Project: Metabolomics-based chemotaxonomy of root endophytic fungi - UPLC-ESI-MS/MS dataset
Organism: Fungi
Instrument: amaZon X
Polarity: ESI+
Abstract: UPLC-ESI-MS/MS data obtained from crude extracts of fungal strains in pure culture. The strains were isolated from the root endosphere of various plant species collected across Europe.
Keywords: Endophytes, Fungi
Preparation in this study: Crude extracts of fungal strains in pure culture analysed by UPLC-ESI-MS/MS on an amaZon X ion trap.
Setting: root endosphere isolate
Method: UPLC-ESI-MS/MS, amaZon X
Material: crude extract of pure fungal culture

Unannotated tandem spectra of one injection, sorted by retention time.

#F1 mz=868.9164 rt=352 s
vs, over 50%: 706.396,722.414 | s, 20 to 50%: 398.358,707.384,723.354 | m, 5 to 20%: 399.226,708.395,724.384,850.454 | w, up to 5%: 327.304,366.397,413.147,527.377,560.303,560.561,596.678,626.866,723.725,803.991,823.209,836.304

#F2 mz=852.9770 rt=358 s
vs, over 50%: 706.414,707.403 | s, 20 to 50%: 398.323 | m, 5 to 20%: 399.269,708.424 | w, up to 5%: 380.337,560.378

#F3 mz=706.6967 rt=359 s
vs, over 50%: 560.329 | s, 20 to 50%: 398.340,561.312 | m, 5 to 20%: 380.317,399.296,562.239 | w, up to 5%: 366.217,367.250,381.317,579.303

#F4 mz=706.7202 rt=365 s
vs, over 50%: 398.244,560.324 | s, 20 to 50%: 561.357 | m, 5 to 20%: 300.097,380.348,398.346,399.327,562.295,656.937 | w, up to 5%: 249.897,366.284,381.303,383.103,508.931,535.713,536.095,539.146,600.584,605.368,616.022,642.095,644.022,646.024,654.046,687.091,688.460,689.120,689.502

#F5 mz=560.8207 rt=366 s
vs, over 50%: 398.273 | s, 20 to 50%: 335.741,399.326,430.073,478.928,515.029,516.517,523.939,532.117,533.897,541.295,542.154,542.683,543.139,544.046,550.522,552.117 | m, 5 to 20%: 243.022,380.361,381.241,410.280,453.119,469.812,499.056,524.403,530.198,533.085,534.876

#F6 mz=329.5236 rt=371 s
vs, over 50%: 311.175 | s, 20 to 50%: 283.178,293.160,312.196 | m, 5 to 20%: 199.076,225.189,227.104,243.150,265.169,284.241,294.097 | w, up to 5%: 143.069,157.128,159.121,209.200,213.054,219.192,229.045,237.070,239.175,241.067,251.189,253.198,255.134,266.127,269.117,273.140,275.156

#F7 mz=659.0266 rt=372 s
vs, over 50%: 365.089,489.139,541.050,566.867,623.158,639.187,640.208 | s, 20 to 50%: 344.180,352.286,465.239,523.178,541.402,566.254,574.117,579.834,592.109,603.056,605.196,622.187,623.959,627.679,632.613,636.897,641.010,642.058,642.298,649.480,657.301

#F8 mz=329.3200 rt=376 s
vs, over 50%: 311.165 | s, 20 to 50%: 283.181,293.135,294.230 | m, 5 to 20%: 149.132,161.171,169.130,171.048,185.099,200.084,239.089,265.180,265.943,275.155,284.273,296.331,312.204,314.116 | w, up to 5%: 136.978,165.143,213.084,217.053,227.099,251.143,255.190,270.135,297.994,317.022

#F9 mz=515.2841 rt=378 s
vs, over 50%: 445.098,477.124,496.220,497.135 | s, 20 to 50%: 164.959,255.019,279.116,387.135,389.022,415.023,440.720,443.111,450.086,452.116,453.173,454.143,456.217,457.123,457.555,460.211,468.077,479.052,483.141,485.140,487.980,493.272,498.288,499.173

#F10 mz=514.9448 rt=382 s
vs, over 50%: 307.211,455.227,469.140,495.109,497.194 | s, 20 to 50%: 162.990,237.053,266.054,338.213,356.137,387.199,407.297,425.227,437.710,447.053,454.304,457.299,465.245,478.174,479.157,480.900,485.040,492.092,497.742,498.217,504.460,505.443,507.240

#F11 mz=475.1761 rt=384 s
vs, over 50%: 457.181 | s, 20 to 50%: 456.254,458.268 | m, 5 to 20%: 251.993,283.148,301.137,320.928,347.180,361.211,371.112,372.461,387.096,401.338,415.348,419.059,421.134,423.205,427.196,431.239,435.345,438.160,438.677,439.051,439.296,441.117,455.193,457.445,459.280

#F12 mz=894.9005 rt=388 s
vs, over 50%: 748.426 | s, 20 to 50%: 749.389 | m, 5 to 20%: 750.403,834.407 | w, up to 5%: 586.396,602.388,672.462,835.419,836.517

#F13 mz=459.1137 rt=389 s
vs, over 50%: 359.090,439.268,440.181 | s, 20 to 50%: 313.188,345.161,360.091,403.211,409.182,423.177 | m, 5 to 20%: 227.155,283.205,298.178,299.054,325.038,353.197,357.261,363.165,375.121,382.110,398.241,402.184,405.091,417.433,422.117,441.026,441.217,441.923,442.179

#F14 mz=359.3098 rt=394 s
vs, over 50%: 154.055,207.009,294.935,310.044 | s, 20 to 50%: 132.032,166.037,229.049,256.217,273.053,295.074,327.059,341.177,342.999 | m, 5 to 20%: 153.056,168.084,176.959,192.041,205.999,213.926,221.984,236.084,236.955,241.209,269.870,296.163,310.985,345.053,357.335

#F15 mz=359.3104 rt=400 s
vs, over 50%: 142.928,310.084,340.109,341.196 | s, 20 to 50%: 154.053,163.022,176.084,192.079,197.084,206.020,256.146,269.084,272.897,281.041,285.015,294.983,299.053,311.046,317.898,326.053,326.928,340.835,349.741 | m, 5 to 20%: 191.053,207.050,229.242,254.147,342.216

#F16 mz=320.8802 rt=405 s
vs, over 50%: 222.035 | m, 5 to 20%: 187.154,193.084,213.105,223.048,229.038,241.065,261.066,286.932,293.085,301.161 | w, up to 5%: 162.047,189.053,214.956,243.049,246.074,258.061,265.017,274.116,277.209,284.053,287.976,289.149,292.151,295.803,298.699,302.083,303.089

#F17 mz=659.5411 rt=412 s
vs, over 50%: 641.242 | s, 20 to 50%: 642.218 | m, 5 to 20%: 583.129,597.237,611.128,612.116,615.235,623.218,624.227,643.227 | w, up to 5%: 288.053,306.043,354.240,443.160,459.202,584.128,616.332

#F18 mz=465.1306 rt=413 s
vs, over 50%: 303.028 | s, 20 to 50%: 330.048,353.334,405.007,433.171,447.226,448.136 | m, 5 to 20%: 233.165,303.981,348.022,365.100,379.044,381.178,395.053,403.834,407.126,418.244,423.098,431.062,439.070,445.871,446.102,446.769,447.027,447.394,448.918,449.260,455.807

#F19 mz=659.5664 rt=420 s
vs, over 50%: 641.211 | s, 20 to 50%: 623.199,642.184 | m, 5 to 20%: 597.297,611.076,624.204,640.177 | w, up to 5%: 288.042,306.031,354.233,583.209,598.309,614.269,615.315,625.338,643.145

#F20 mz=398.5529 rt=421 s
vs, over 50%: 305.116,337.139,339.101,353.877,356.135,381.317,382.184 | s, 20 to 50%: 133.053,142.022,159.053,160.897,257.129,266.086,285.084,285.742,286.928,295.959,309.989,313.335,314.053,332.897,333.991,352.249,353.243,361.397,369.035,381.050,389.115

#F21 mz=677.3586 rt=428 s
vs, over 50%: 294.077,411.143 | s, 20 to 50%: 595.123 | m, 5 to 20%: 251.048,266.088,295.063,300.072,302.022,312.066,375.980,412.166,596.112,613.043,659.024 | w, up to 5%: 272.058,284.127,296.154,298.053,383.116,417.179,429.182,577.160,612.620,658.118,658.526,659.988

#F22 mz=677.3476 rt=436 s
vs, over 50%: 294.065,411.127 | s, 20 to 50%: 266.046,412.075,595.149,596.039,657.277,658.100,659.054,659.324 | m, 5 to 20%: 197.053,232.102,265.138,295.064,312.122,397.241,417.107,427.146,492.986,530.238,548.237,578.150,597.104,613.026,629.653,630.107,660.004,661.272

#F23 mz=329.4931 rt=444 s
vs, over 50%: 311.105 | s, 20 to 50%: 265.158,293.163,312.113 | m, 5 to 20%: 183.046,209.126,220.058,225.138,227.080,229.062,251.102,255.120,266.189,267.305,283.126,284.188,294.160,302.193 | w, up to 5%: 174.181,195.070,197.107,211.104,219.183,230.039,243.096,269.144,275.150,310.171

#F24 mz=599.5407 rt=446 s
vs, over 50%: 581.041 | m, 5 to 20%: 359.064,360.042,375.095,501.196,563.021,564.106,565.087,581.784,582.069,582.956 | w, up to 5%: 270.960,331.061,342.024,457.151,502.305,518.151,539.273,547.051,552.985,554.234,554.983,558.260,563.232,564.895,580.021,581.390,583.928

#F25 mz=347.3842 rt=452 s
vs, over 50%: 257.127,311.147,329.129 | m, 5 to 20%: 201.105,211.169,229.157,231.168,239.173,258.139,269.142,275.161,283.227,293.144,312.147,330.114 | w, up to 5%: 171.180,173.135,197.122,213.200,225.139,227.196,240.133,255.188,265.172,267.180,270.158,276.206,328.723

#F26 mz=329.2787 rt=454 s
vs, over 50%: 257.105,311.156 | m, 5 to 20%: 187.131,199.136,201.048,211.107,213.169,225.133,229.016,231.215,239.032,241.102,251.195,255.177,258.171,265.140,269.148,283.143,293.164,312.117 | w, up to 5%: 173.091,177.120,185.086,227.177,266.200,267.086,270.082,275.110

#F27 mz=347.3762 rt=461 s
vs, over 50%: 257.119,311.150,329.184 | m, 5 to 20%: 201.041,211.126,229.169,231.158,239.142,258.115,265.171,269.139,275.231,283.196,293.141,312.192,330.156 | w, up to 5%: 173.103,197.105,213.164,225.152,227.215,240.090,251.133,255.124,266.174,270.167,274.954,294.169

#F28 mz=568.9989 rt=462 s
vs, over 50%: 531.062,549.072,550.063 | s, 20 to 50%: 526.110,532.084,551.142,552.238 | m, 5 to 20%: 359.100,393.174,407.093,413.241,452.187,454.135,480.171,494.085,496.145,498.213,506.248,509.217,510.186,513.051,529.104,533.057,534.144,534.885,540.051,553.240,562.366

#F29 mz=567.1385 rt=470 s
vs, over 50%: 549.070 | s, 20 to 50%: 550.069 | m, 5 to 20%: 531.081,532.083 | w, up to 5%: 277.067,513.055,548.114,551.096

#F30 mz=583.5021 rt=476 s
vs, over 50%: 547.080,565.062 | s, 20 to 50%: 529.098,530.104,548.064,566.044 | m, 5 to 20%: 441.104,531.067 | w, up to 5%: 442.085,511.002,512.045,519.153,549.059,565.521,567.130

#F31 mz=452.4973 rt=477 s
vs, over 50%: 422.171 | s, 20 to 50%: 423.195 | m, 5 to 20%: 424.252 | w, up to 5%: 209.987,219.872,229.116,253.115,281.023,283.205,284.178,317.961,323.022,339.115,377.201,392.116,393.275,407.264,408.093,430.741,433.179,434.859,435.173,450.149,450.472

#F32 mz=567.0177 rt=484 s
vs, over 50%: 549.077 | s, 20 to 50%: 531.085,550.074 | m, 5 to 20%: 513.100,532.097 | w, up to 5%: 257.060,514.050,529.150,547.053

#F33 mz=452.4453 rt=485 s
vs, over 50%: 422.146 | s, 20 to 50%: 423.152 | m, 5 to 20%: 203.212,210.005,253.092,353.084,371.207,389.137,391.158,395.148,404.260,414.053,417.168,418.214,424.259,432.982,433.326,433.932,434.151,435.045 | w, up to 5%: 267.084,279.084,317.116,326.022,406.267,408.193,415.960,430.684

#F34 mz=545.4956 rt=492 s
vs, over 50%: 455.196 | s, 20 to 50%: 383.207,456.195,527.224 | m, 5 to 20%: 269.102,384.228,425.192,431.124,485.197 | w, up to 5%: 341.101,413.196,426.260,432.151,457.140,486.135,528.236

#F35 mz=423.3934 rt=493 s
vs, over 50%: 295.023,351.028,369.136 | s, 20 to 50%: 199.084,251.003,387.021,391.991,405.263,407.282 | m, 5 to 20%: 129.116,160.116,174.053,187.209,197.115,223.010,225.011,249.166,267.116,281.053,294.116,348.397,363.334,370.053,385.033,398.241,403.242,406.184,406.804

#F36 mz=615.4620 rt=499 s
vs, over 50%: 597.191 | s, 20 to 50%: 288.037,571.236,598.190 | m, 5 to 20%: 306.057,310.129,572.253,599.274 | w, up to 5%: 270.105,289.028,328.137,397.198,417.076,454.247,466.262,510.151,570.254,573.271

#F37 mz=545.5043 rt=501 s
vs, over 50%: 529.176 | s, 20 to 50%: 383.222,455.174 | m, 5 to 20%: 338.260,431.157,456.180,483.111,485.307,511.045,514.220,526.351,527.030,527.324,528.118,528.518,528.785,530.137 | w, up to 5%: 229.103,269.072,314.128,384.152,425.084,498.138,500.167,501.093,513.123,515.280,521.608

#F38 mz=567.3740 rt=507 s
vs, over 50%: 531.071,549.089 | s, 20 to 50%: 532.083 | m, 5 to 20%: 513.130,533.049,550.064 | w, up to 5%: 395.112,485.077,514.123,551.174

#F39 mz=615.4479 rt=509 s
vs, over 50%: 597.188 | s, 20 to 50%: 571.203,598.169 | m, 5 to 20%: 198.158,288.059,306.127,372.106,517.201,551.215,596.098,599.242 | w, up to 5%: 288.994,310.193,328.202,351.180,415.166,455.187,467.141,481.170,498.305,561.205,569.237,570.027,572.211,579.232,584.661,587.447,596.333

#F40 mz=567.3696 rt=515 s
vs, over 50%: 531.082,549.079 | s, 20 to 50%: 532.063,550.031 | m, 5 to 20%: 513.102 | w, up to 5%: 257.040,533.073,548.179,550.246,551.083

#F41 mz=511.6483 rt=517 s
vs, over 50%: 163.014,375.953,377.920 | s, 20 to 50%: 145.039,187.179,213.243,253.238,267.060,313.146,330.211,332.040,376.932,414.194,453.186,482.124,492.196,493.157,494.364,496.969,502.866 | m, 5 to 20%: 180.033,259.969,295.173,296.121,378.929,394.733,415.018,449.992

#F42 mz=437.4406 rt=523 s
vs, over 50%: 303.070 | s, 20 to 50%: 304.039 | m, 5 to 20%: 159.072,243.047,265.095,293.173,317.022,367.679,391.028,401.176,407.194,418.229,419.143 | w, up to 5%: 173.178,181.209,209.116,223.116,244.103,267.086,273.022,275.960,297.022,336.998,366.834,377.138,388.054,396.364,421.062

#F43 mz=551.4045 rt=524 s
vs, over 50%: 533.194 | s, 20 to 50%: 532.077,534.173 | m, 5 to 20%: 514.133,535.187

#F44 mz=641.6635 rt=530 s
vs, over 50%: 623.255 | s, 20 to 50%: 597.233,624.217 | m, 5 to 20%: 288.055,306.008,598.260,625.270 | w, up to 5%: 224.177,268.995,270.017,289.029,336.126,423.187,441.236,480.170,492.332,493.249,599.130,613.245

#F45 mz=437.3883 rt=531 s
vs, over 50%: 303.099 | s, 20 to 50%: 304.036,389.272,418.008,419.282,420.302,421.200 | m, 5 to 20%: 156.053,188.866,207.959,269.278,356.336,357.991,365.111,375.057,378.015,387.252,391.069,391.261,393.146,395.178,400.220,400.962,403.150,416.709,418.307,433.254,434.241

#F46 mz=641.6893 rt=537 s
vs, over 50%: 623.221,625.228 | s, 20 to 50%: 288.047,597.229,624.197 | m, 5 to 20%: 269.115,289.020,306.065,494.206,596.209,598.195,599.289 | w, up to 5%: 270.037,308.248,310.209,336.226,338.177,354.131,384.325,423.130,443.288,481.202,482.203,492.227,493.324,611.196,613.237,615.299

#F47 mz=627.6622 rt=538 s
vs, over 50%: 290.073,610.231,611.224 | s, 20 to 50%: 272.100,338.214,582.243,585.157,609.262 | m, 5 to 20%: 209.070,257.071,273.107,288.066,291.066,377.231,378.249,468.213,480.229,481.207,484.110,498.208,522.287,564.183,583.273,596.241,599.309,601.229,608.184,612.190

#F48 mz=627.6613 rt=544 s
vs, over 50%: 610.239 | s, 20 to 50%: 582.265,611.214 | m, 5 to 20%: 185.069,272.091,273.083,290.085,310.213,338.177,356.218,441.195,522.241,523.299,583.266,609.263,612.216 | w, up to 5%: 209.114,226.177,227.136,292.171,314.015,339.186,425.241,443.321,469.205,482.190,496.221,584.243

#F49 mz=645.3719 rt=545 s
vs, over 50%: 627.294 | s, 20 to 50%: 455.227,626.260,628.227 | m, 5 to 20%: 269.081,330.075,369.112,383.162,441.226,456.157,531.081,540.258,545.136,643.256 | w, up to 5%: 288.044,289.105,290.151,299.146,338.124,341.084,399.082,425.254,494.233,532.145,555.251,598.133,600.246,625.410

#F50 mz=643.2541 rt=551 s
vs, over 50%: 625.260 | s, 20 to 50%: 626.219 | m, 5 to 20%: 288.071,306.055,338.253,494.216,599.273,615.277,627.219 | w, up to 5%: 226.224,310.273,349.204,356.264,425.349,443.285,482.295,495.289,600.314,609.245,616.260

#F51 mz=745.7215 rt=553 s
vs, over 50%: 419.195,469.122,539.208,547.226,589.115,653.176,699.176 | s, 20 to 50%: 420.176,451.101,540.187,663.156,681.148,682.115,683.135,697.220,698.106,703.198 | m, 5 to 20%: 349.194,353.153,470.130,541.119,590.082,654.249,684.235,687.068,700.174,726.173,727.329
